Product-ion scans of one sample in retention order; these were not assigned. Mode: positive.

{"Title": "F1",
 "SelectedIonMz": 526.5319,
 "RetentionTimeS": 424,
 "data": {"76.9237": 21.17,"98.1365": 25.93,"106.0927": 37.04,"108.1274": 25.93,"116.1527": 47.09,"127.0569": 21.17,"155.0743": 88.87,"173.0900": 24.34,"174.0929": 26.46,"184.1453": 100.00,"191.9057": 23.80,"206.0718": 21.69,"240.3001": 28.56,"248.3111": 21.17,"249.2097": 33.33,"249.2726": 21.17,"251.2241": 33.86,"256.2304": 25.93,"275.7835": 25.39,"286.3582": 21.69,"301.2690": 24.87,"343.0818": 33.86,"415.7616": 21.69,"441.1261": 25.93,"448.5315": 22.22,"471.4745": 22.22,"501.4577": 24.34,"524.5845": 23.80}}

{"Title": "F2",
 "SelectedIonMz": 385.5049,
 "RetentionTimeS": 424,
 "data": {"97.1020": 67.29,"99.0951": 71.14,"109.1127": 76.90,"125.0501": 98.10,"133.1158": 73.10,"134.0314": 71.14,"135.1074": 78.86,"140.1322": 75.00,"161.0631": 86.52,"169.1730": 86.52,"175.1800": 73.10,"175.2169": 92.29,"187.0017": 76.90,"187.0779": 73.10,"203.0938": 80.76,"213.2365": 69.24,"227.1584": 88.48,"233.2071": 69.24,"237.2030": 94.24,"268.1321": 71.14,"287.0019": 75.00,"289.2826": 73.10,"307.6923": 82.71,"349.3781": 75.00,"360.3567": 75.00,"367.4070": 76.90,"368.3315": 75.00,"369.2986": 100.00}}

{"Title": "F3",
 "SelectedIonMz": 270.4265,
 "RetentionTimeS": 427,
 "data": {"46.0135": 41.06,"95.1194": 38.94,"99.0238": 67.38,"105.1082": 43.16,"113.1011": 39.99,"123.1630": 39.99,"130.1289": 100.00,"139.0574": 48.41,"155.1491": 34.74,"157.1439": 44.21,"163.1666": 43.16,"171.1724": 47.36,"172.2026": 52.64,"175.1036": 49.46,"175.1536": 41.06,"177.2012": 41.06,"183.1484": 55.81,"185.1553": 35.79,"186.2023": 52.64,"187.0915": 50.54,"191.0464": 43.16,"191.1014": 51.56,"193.1707": 36.84,"212.2001": 65.28,"220.2103": 38.94,"226.2443": 52.64,"248.2171": 58.94,"252.9402": 37.89}}

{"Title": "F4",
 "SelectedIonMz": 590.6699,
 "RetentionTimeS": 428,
 "data": {"117.1373": 41.82,"133.1397": 35.45,"147.0753": 42.72,"149.1561": 38.18,"165.1580": 48.19,"177.1847": 57.28,"209.1982": 76.37,"247.1895": 39.99,"247.3033": 51.81,"248.3080": 35.45,"261.1414": 42.72,"291.3493": 100.00,"297.2932": 50.93,"301.2618": 70.90,"311.3575": 82.71,"331.2947": 35.45,"337.2996": 37.28,"349.3315": 60.89,"363.3631": 36.35,"391.3528": 45.46,"394.2365": 37.28,"420.3523": 47.27,"422.3871": 38.18,"424.4637": 38.18,"435.4712": 37.28,"525.5058": 35.45,"542.6356": 35.45,"575.4443": 37.28}}

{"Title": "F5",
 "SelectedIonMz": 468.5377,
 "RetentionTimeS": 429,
 "data": {"80.8732": 51.71,"99.0240": 100.00,"142.0853": 47.12,"155.0705": 60.94,"161.1237": 59.77,"173.0908": 48.27,"179.1860": 48.27,"184.1465": 50.59,"223.1383": 50.59,"235.2298": 55.18,"244.1819": 50.59,"283.2242": 66.65,"300.2693": 51.71,"303.1978": 51.71,"308.2547": 47.12,"331.9471": 52.88,"335.1644": 51.71,"341.7300": 56.30,"353.3517": 58.64,"354.2502": 49.41,"357.2951": 47.12,"365.4073": 52.88,"392.4640": 48.27,"407.4669": 49.41,"411.3656": 47.12,"424.4063": 57.47,"449.5438": 50.59,"465.5044": 89.65}}

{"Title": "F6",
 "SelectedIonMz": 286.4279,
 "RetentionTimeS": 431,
 "data": {"93.1112": 86.82,"102.9643": 83.01,"109.1044": 69.82,"109.1439": 83.01,"115.0698": 92.43,"121.1567": 81.15,"129.0005": 69.82,"129.0752": 100.00,"133.0515": 84.91,"133.1548": 77.34,"135.0066": 75.49,"136.9885": 71.68,"141.1520": 88.67,"149.0468": 77.34,"155.0004": 77.34,"159.1464": 77.34,"163.0064": 81.15,"172.1895": 69.82,"197.0241": 69.82,"198.2021": 81.15,"200.1573": 64.16,"210.2099": 64.16,"213.0011": 81.15,"232.9944": 79.25,"271.2604": 67.92,"274.0904": 75.49,"277.2498": 71.68,"284.2838": 94.34}}

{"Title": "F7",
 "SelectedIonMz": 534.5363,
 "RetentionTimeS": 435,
 "data": {"49.0417": 30.47,"99.0258": 27.00,"104.1432": 27.59,"121.0115": 24.71,"153.1843": 23.56,"155.0723": 23.56,"175.1800": 29.88,"196.1528": 25.29,"208.0826": 35.62,"239.0367": 25.29,"241.0876": 49.41,"283.2376": 27.59,"303.3434": 29.32,"351.4199": 24.13,"354.1232": 29.32,"381.3217": 40.23,"400.4300": 24.13,"401.4344": 24.71,"411.0144": 24.13,"429.4507": 43.12,"439.9271": 25.29,"445.4342": 34.47,"447.4702": 100.00,"448.4706": 60.94,"482.4918": 25.85,"493.4710": 24.71,"531.6031": 82.76,"534.5368": 44.26}}

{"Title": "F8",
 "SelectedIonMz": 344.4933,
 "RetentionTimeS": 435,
 "data": {"111.1263": 37.21,"119.1342": 24.04,"136.9852": 100.00,"147.1743": 39.53,"160.1046": 27.12,"165.1916": 34.11,"170.9901": 20.15,"173.0185": 35.67,"177.2012": 33.33,"183.0703": 27.12,"183.0892": 20.15,"186.1996": 24.04,"194.9814": 20.94,"206.0033": 20.94,"213.1722": 36.43,"231.2537": 36.43,"235.2298": 34.89,"240.0873": 26.37,"242.1767": 17.83,"245.1969": 42.63,"251.2809": 31.79,"293.3458": 22.49,"301.3429": 18.60}}

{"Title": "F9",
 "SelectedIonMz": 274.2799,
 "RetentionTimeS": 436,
 "data": {"99.0832": 9.26,"109.1441": 10.65,"117.1158": 12.27,"118.9704": 34.72,"133.0882": 9.26,"136.9853": 100.00,"139.1161": 12.96,"139.9838": 9.95,"140.1322": 9.49,"140.9841": 15.52,"141.0078": 10.19,"145.1576": 14.59,"155.0038": 56.01,"159.1816": 10.88,"162.0295": 20.14,"163.0148": 33.79,"173.0222": 18.29,"175.0191": 10.19,"177.1774": 10.65,"183.1403": 13.43,"193.0363": 14.59,"199.0437": 10.19,"204.0140": 13.20,"211.0528": 9.95,"212.0493": 11.80,"215.2667": 13.43,"231.1084": 9.95,"254.7415": 12.04}}

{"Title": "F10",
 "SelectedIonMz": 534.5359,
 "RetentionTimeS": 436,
 "data": {"95.1214": 15.77,"122.1138": 18.27,"196.1510": 32.25,"205.1756": 16.85,"208.0797": 15.77,"211.2182": 16.49,"242.0900": 15.77,"269.7708": 16.85,"296.1480": 17.20,"332.4006": 15.77,"337.8042": 16.13,"340.3075": 16.49,"351.1215": 16.49,"383.0572": 17.92,"401.3307": 17.20,"427.4174": 16.13,"428.2902": 16.49,"429.4489": 42.65,"430.4556": 21.51,"447.4639": 100.00,"447.5001": 30.10,"448.4745": 36.55,"449.4763": 24.01,"455.3145": 16.13,"487.4803": 16.13,"532.5240": 20.07,"532.6053": 35.47,"534.5327": 39.06}}

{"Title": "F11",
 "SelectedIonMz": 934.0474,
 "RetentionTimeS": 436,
 "data": {"142.0758": 3.96,"197.1582": 5.35,"198.1310": 3.57,"305.3331": 3.77,"392.4601": 3.87,"423.4212": 4.66,"423.4605": 5.55,"424.4514": 3.57,"425.4785": 7.04,"434.5164": 4.16,"443.8896": 3.87,"450.5154": 9.71,"451.5126": 3.87,"459.1834": 4.06,"466.5178": 100.00,"467.5215": 40.94,"468.5341": 29.35,"469.5463": 14.87,"510.4947": 5.05,"535.9885": 3.96,"536.6016": 3.57,"549.5383": 3.87,"578.5091": 3.87,"651.4937": 3.67,"662.2168": 4.26,"733.2419": 3.67,"762.7188": 4.06,"764.5999": 3.67}}

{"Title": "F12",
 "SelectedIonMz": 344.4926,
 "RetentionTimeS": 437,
 "data": {"98.0064": 33.33,"109.1419": 39.53,"110.1465": 31.79,"114.1067": 30.22,"118.9691": 32.57,"136.9845": 100.00,"156.1425": 47.29,"163.1793": 30.22,"165.0893": 29.47,"174.2066": 33.33,"181.0265": 24.80,"183.1026": 22.49,"186.2104": 26.37,"189.2157": 31.01,"195.0732": 24.80,"202.1645": 22.49,"210.9753": 24.04,"211.0187": 37.99,"211.1662": 29.47,"213.0766": 46.51,"213.1696": 24.04,"217.0641": 24.80,"226.2054": 34.89,"235.2024": 24.80,"255.2278": 21.70,"263.2719": 31.01,"305.9873": 31.01,"337.3471": 31.01}}

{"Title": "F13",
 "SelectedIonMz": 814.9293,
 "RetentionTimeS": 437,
 "data": {"177.1586": 6.08,"238.1451": 4.94,"320.3297": 5.19,"347.3978": 5.06,"349.4149": 100.00,"350.4203": 18.10,"351.2781": 13.04,"351.4250": 6.84,"370.3781": 5.19,"392.4600": 5.19,"407.3987": 5.19,"420.3564": 4.94,"435.4214": 5.06,"437.4340": 5.19,"445.4578": 7.09,"447.4895": 6.96,"460.4810": 5.82,"466.5227": 31.40,"467.5205": 5.44,"468.5426": 7.47,"473.4924": 6.58,"479.4579": 5.57,"488.5080": 11.77,"495.1394": 5.06,"510.4884": 4.94,"575.4539": 4.81,"780.7893": 4.81,"812.8708": 4.81}}

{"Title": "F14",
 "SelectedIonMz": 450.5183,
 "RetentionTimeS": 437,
 "data": {"68.9986": 22.01,"109.1481": 22.96,"147.0801": 24.88,"147.1791": 21.53,"155.0004": 18.18,"163.1437": 18.66,"164.1178": 41.63,"177.1456": 21.53,"179.2100": 19.14,"180.2160": 23.93,"182.1328": 18.18,"190.1780": 24.88,"197.1023": 18.18,"219.1807": 22.49,"229.0915": 24.40,"241.9259": 18.18,"303.3295": 21.06,"335.3466": 17.70,"353.3592": 17.70,"361.4193": 23.45,"369.3636": 18.18,"376.4508": 84.67,"379.0164": 24.40,"393.3755": 21.06,"405.3903": 24.88,"432.4980": 100.00,"433.5010": 29.66,"448.4998": 23.45}}

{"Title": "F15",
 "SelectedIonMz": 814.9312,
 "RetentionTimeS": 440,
 "data": {"174.1357": 3.97,"209.1434": 5.11,"280.2007": 4.49,"291.3311": 4.17,"293.3219": 4.07,"349.4157": 100.00,"350.1375": 4.49,"350.4216": 31.42,"351.4240": 4.49,"352.4235": 3.97,"371.6548": 4.80,"374.6540": 4.17,"392.0974": 4.07,"403.3949": 4.07,"412.2744": 3.86,"422.4362": 3.97,"427.4215": 4.17,"429.4032": 4.49,"436.3897": 4.28,"447.4857": 4.07,"466.5211": 18.26,"467.5188": 4.91,"485.5879": 4.49,"505.4952": 4.07,"511.6075": 4.80,"523.0356": 6.26,"651.5801": 4.17,"740.9210": 4.28}}

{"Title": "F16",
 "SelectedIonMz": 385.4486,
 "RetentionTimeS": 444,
 "data": {"105.1184": 23.54,"108.0984": 18.55,"109.1439": 25.78,"119.1146": 17.65,"120.9968": 19.46,"125.1480": 22.17,"139.0621": 20.36,"148.0570": 26.71,"155.0029": 19.01,"159.1816": 16.75,"161.0530": 19.01,"162.1993": 18.10,"172.1791": 19.46,"185.0660": 20.81,"185.1499": 19.46,"193.1956": 19.46,"219.0628": 18.55,"242.7253": 18.10,"261.0481": 20.81,"265.2035": 18.10,"270.1862": 27.61,"275.0139": 23.07,"296.7923": 20.81,"297.3309": 19.91,"311.7875": 18.55,"351.3527": 21.72,"364.7646": 28.96,"385.4505": 100.00}}

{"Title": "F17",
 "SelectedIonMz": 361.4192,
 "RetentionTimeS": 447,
 "data": {"95.1233": 39.99,"105.0062": 44.75,"106.1023": 33.33,"110.0149": 39.04,"115.1018": 45.70,"145.1528": 47.61,"177.1562": 45.70,"189.1158": 41.89,"194.2484": 44.75,"200.0390": 38.09,"207.1447": 36.18,"212.2001": 55.22,"213.1376": 33.33,"229.1216": 37.13,"238.0530": 49.51,"255.2214": 74.27,"255.9788": 35.23,"261.1800": 37.13,"267.2951": 39.04,"271.2539": 36.18,"275.3110": 33.33,"278.2882": 41.89,"292.2219": 39.99,"295.6755": 31.42,"303.3157": 32.37,"315.2903": 39.04,"317.2838": 34.28,"361.4148": 100.00}}

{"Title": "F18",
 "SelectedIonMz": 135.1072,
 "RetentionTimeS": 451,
 "data": {"116.9780": 27.93,"120.1095": 17.65,"120.1335": 28.69,"121.1348": 100.00,"122.1380": 33.08}}

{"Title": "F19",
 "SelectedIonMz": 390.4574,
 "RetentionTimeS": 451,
 "data": {"95.0845": 37.50,"98.0576": 41.36,"121.1129": 40.38,"122.1028": 41.36,"137.1557": 42.31,"144.1474": 42.31,"149.0808": 52.88,"150.1472": 37.50,"155.1764": 41.36,"157.0192": 37.50,"166.1832": 41.36,"209.1636": 48.07,"212.1450": 86.52,"235.2451": 38.45,"249.2028": 38.45,"262.2825": 100.00,"271.1162": 43.26,"276.3051": 90.38,"283.0768": 52.88,"283.9919": 40.38,"289.2996": 40.38,"305.0167": 50.00,"305.2427": 39.43,"319.6781": 41.36,"319.9984": 53.86,"329.7423": 37.50,"343.3289": 39.43,"347.0269": 37.50}}

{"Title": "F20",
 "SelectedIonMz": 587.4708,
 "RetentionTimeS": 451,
 "data": {"104.1432": 10.40,"129.1204": 13.33,"161.1566": 12.54,"193.1596": 11.73,"219.2337": 12.27,"233.2527": 11.47,"239.1878": 12.27,"240.1922": 10.40,"263.2751": 10.93,"268.1191": 10.93,"290.3161": 10.40,"293.2572": 10.67,"299.3009": 12.54,"309.3321": 11.47,"356.2724": 11.20,"395.8507": 10.93,"403.4389": 12.00,"483.4127": 11.47,"492.4634": 11.47,"512.4166": 14.14,"527.4275": 16.80,"543.4690": 13.60,"544.4548": 12.54,"550.3412": 10.93,"555.4381": 10.67,"585.7127": 10.67,"585.7850": 11.73,"587.4715": 100.00}}

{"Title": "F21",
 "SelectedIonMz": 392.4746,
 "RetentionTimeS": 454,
 "data": {"127.0771": 22.22,"145.1553": 25.93,"150.1667": 32.10,"155.1467": 22.84,"157.1689": 26.54,"165.1175": 29.00,"176.1746": 30.86,"189.2376": 22.22,"192.2230": 33.96,"225.1976": 27.78,"242.1922": 37.65,"250.2911": 27.15,"253.0067": 29.00,"262.2873": 100.00,"265.2035": 24.69,"276.1638": 32.71,"276.3070": 46.92,"277.2568": 24.07,"281.3014": 23.46,"295.3162": 24.07,"319.3116": 22.84,"335.3640": 26.54,"353.3854": 22.84,"360.0319": 26.54,"373.0414": 27.78,"374.4581": 25.32,"381.3878": 31.47,"392.4759": 24.69}}

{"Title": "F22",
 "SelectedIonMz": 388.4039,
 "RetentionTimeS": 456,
 "data": {"103.0956": 57.67,"121.1501": 55.27,"133.1479": 51.76,"144.1546": 50.59,"150.1472": 82.37,"155.1640": 56.49,"165.1661": 51.76,"167.1750": 61.18,"176.1765": 91.75,"183.1969": 48.24,"189.1363": 54.10,"195.1972": 48.24,"210.1608": 51.76,"212.2088": 48.24,"225.1618": 55.27,"236.2323": 64.70,"262.2824": 83.54,"267.2561": 56.49,"276.2376": 49.41,"283.2142": 45.87,"285.2310": 45.87,"295.3538": 47.07,"303.2984": 64.70,"304.1968": 63.53,"307.2631": 55.27,"331.3998": 48.24,"341.3159": 76.46,"342.3184": 100.00}}

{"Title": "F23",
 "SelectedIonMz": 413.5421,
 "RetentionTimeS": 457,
 "data": {"109.1439": 43.75,"110.1486": 60.01,"125.0701": 43.75,"129.1154": 52.49,"133.1158": 57.52,"146.1353": 46.24,"147.1743": 45.00,"152.1195": 61.23,"161.1552": 100.00,"167.1159": 48.75,"175.1484": 58.74,"176.1852": 57.52,"178.0581": 57.52,"185.2014": 46.24,"207.1992": 48.75,"209.2212": 50.00,"212.2001": 50.00,"220.2162": 45.00,"243.2218": 52.49,"271.1949": 71.24,"301.2619": 47.51,"302.3354": 62.50,"303.3573": 48.75,"306.0849": 67.48,"325.3356": 45.00,"330.3317": 50.00,"352.7047": 45.00,"363.3935": 46.24}}

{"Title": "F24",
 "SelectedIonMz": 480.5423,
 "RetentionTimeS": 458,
 "data": {"109.1460": 45.24,"123.1649": 54.79,"125.1084": 48.80,"155.0698": 46.44,"179.1434": 58.35,"181.1953": 46.44,"196.1478": 50.00,"222.2799": 46.44,"235.2329": 53.56,"236.2078": 54.79,"236.2475": 46.44,"249.2813": 60.69,"259.2599": 60.69,"271.0212": 47.61,"291.2699": 45.24,"299.1936": 57.13,"311.2535": 55.96,"332.3462": 54.79,"344.9425": 54.79,"359.3448": 60.69,"371.9658": 48.80,"372.0387": 46.44,"381.3489": 48.80,"407.4790": 47.61,"421.4590": 53.56,"435.4048": 51.17,"437.4132": 50.00,"477.4894": 100.00}}

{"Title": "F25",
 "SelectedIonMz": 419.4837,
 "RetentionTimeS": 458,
 "data": {"125.0456": 48.39,"151.1684": 48.39,"170.1764": 38.72,"178.1617": 41.94,"211.1141": 48.39,"216.1852": 41.94,"229.2838": 46.24,"251.2021": 50.54,"253.0288": 36.55,"280.7775": 100.00,"290.0076": 41.94,"290.2924": 41.94,"296.2713": 49.46,"305.2671": 49.46,"307.2805": 37.65,"309.2446": 59.13,"309.3333": 58.06,"319.3650": 44.09,"335.3284": 38.72,"347.3645": 55.91,"353.0225": 54.83,"356.4378": 44.09,"365.0079": 40.87,"373.3952": 54.83,"403.4789": 48.39,"415.4370": 44.09,"417.4656": 70.95,"419.4848": 53.76}}

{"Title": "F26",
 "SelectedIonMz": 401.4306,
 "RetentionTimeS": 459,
 "data": {"123.1321": 49.17,"131.1435": 45.00,"147.0946": 39.16,"159.0661": 26.66,"166.0960": 28.34,"173.0264": 32.50,"185.1933": 36.67,"191.0602": 33.33,"196.0335": 30.83,"233.2436": 29.17,"235.1993": 27.49,"261.2476": 27.49,"263.2041": 28.34,"273.3166": 25.83,"309.1851": 35.01,"309.9836": 30.00,"317.2981": 35.01,"318.3023": 36.67,"320.3226": 39.99,"331.3137": 32.50,"331.3434": 32.50,"341.3181": 96.68,"342.1975": 29.17,"345.3752": 34.16,"361.3550": 34.16,"380.1371": 27.49,"399.4309": 100.00,"399.4713": 76.66}}

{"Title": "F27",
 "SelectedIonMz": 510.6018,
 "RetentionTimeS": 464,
 "data": {"91.9204": 18.95,"105.1082": 16.74,"137.1114": 23.79,"137.1511": 18.95,"139.1302": 18.07,"147.1719": 16.74,"174.1751": 21.58,"184.1497": 27.76,"184.1924": 17.63,"185.1852": 20.26,"193.1956": 19.82,"194.1679": 20.26,"197.1554": 21.14,"211.9479": 19.82,"235.2287": 27.76,"237.2000": 18.51,"281.0811": 20.70,"325.3007": 20.26,"325.3546": 16.74,"368.7901": 17.63,"369.3675": 18.51,"375.4211": 18.95,"409.3950": 19.38,"409.4604": 23.35,"449.4721": 18.95,"508.5389": 26.88,"508.7502": 100.00,"508.9022": 18.95}}

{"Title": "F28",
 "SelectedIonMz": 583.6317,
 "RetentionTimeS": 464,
 "data": {"143.1407": 28.39,"165.1635": 30.32,"174.1810": 39.36,"219.2645": 29.03,"251.2715": 32.91,"265.2295": 32.25,"274.1827": 28.39,"276.3094": 29.03,"286.8233": 28.39,"297.3618": 36.13,"301.8165": 39.99,"302.3313": 70.95,"325.2433": 28.39,"333.3267": 27.73,"354.8162": 28.39,"379.4661": 28.39,"381.3723": 28.39,"401.6857": 29.69,"437.3050": 30.32,"462.5593": 27.73,"473.4145": 30.32,"477.3377": 29.69,"492.4237": 29.69,"549.7204": 29.03,"580.6364": 81.30,"581.5634": 45.80,"581.6398": 52.25,"583.6301": 100.00}}

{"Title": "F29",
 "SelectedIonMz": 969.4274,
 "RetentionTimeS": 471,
 "data": {"124.1214": 21.13,"227.0384": 26.29,"277.2532": 20.62,"333.4030": 22.68,"335.2683": 37.62,"335.4029": 26.29,"337.3028": 20.62,"338.2820": 21.13,"339.2759": 36.08,"339.3829": 37.11,"341.3482": 70.12,"341.3843": 22.68,"342.2749": 22.68,"342.3425": 21.13,"343.2220": 20.62,"343.3326": 21.66,"343.3584": 22.17,"631.6351": 21.66,"650.5999": 22.17,"653.6165": 100.00,"653.8024": 22.68,"654.1224": 39.18,"654.6166": 35.06,"655.6301": 26.29,"715.6218": 24.23,"882.6165": 22.17,"913.5201": 22.68,"967.1857": 21.13}}

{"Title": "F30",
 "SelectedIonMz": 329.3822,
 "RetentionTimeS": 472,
 "data": {"93.1054": 43.70,"95.1227": 81.49,"107.1274": 78.17,"109.1502": 53.76,"116.1184": 36.13,"119.1328": 47.07,"123.1661": 37.82,"131.1384": 100.00,"133.1571": 41.19,"143.1383": 42.02,"145.1625": 36.96,"155.0004": 42.02,"158.9933": 36.13,"163.2098": 38.65,"171.1750": 40.33,"184.1924": 39.50,"193.1994": 51.27,"199.1926": 37.82,"226.1485": 36.13,"231.0207": 39.50,"233.2558": 44.53,"234.2022": 49.58,"243.2746": 36.13,"251.1201": 36.96,"258.3057": 46.22,"276.2928": 40.33,"291.2563": 36.13,"292.1505": 37.82}}

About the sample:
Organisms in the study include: Acropora, Porites
Mass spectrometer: maXis
Run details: extract: 70% methanol; setting: Vostok island; material: coral or algae tissue disc; method: maXis qTOF positive mode; transect sample: B
Study: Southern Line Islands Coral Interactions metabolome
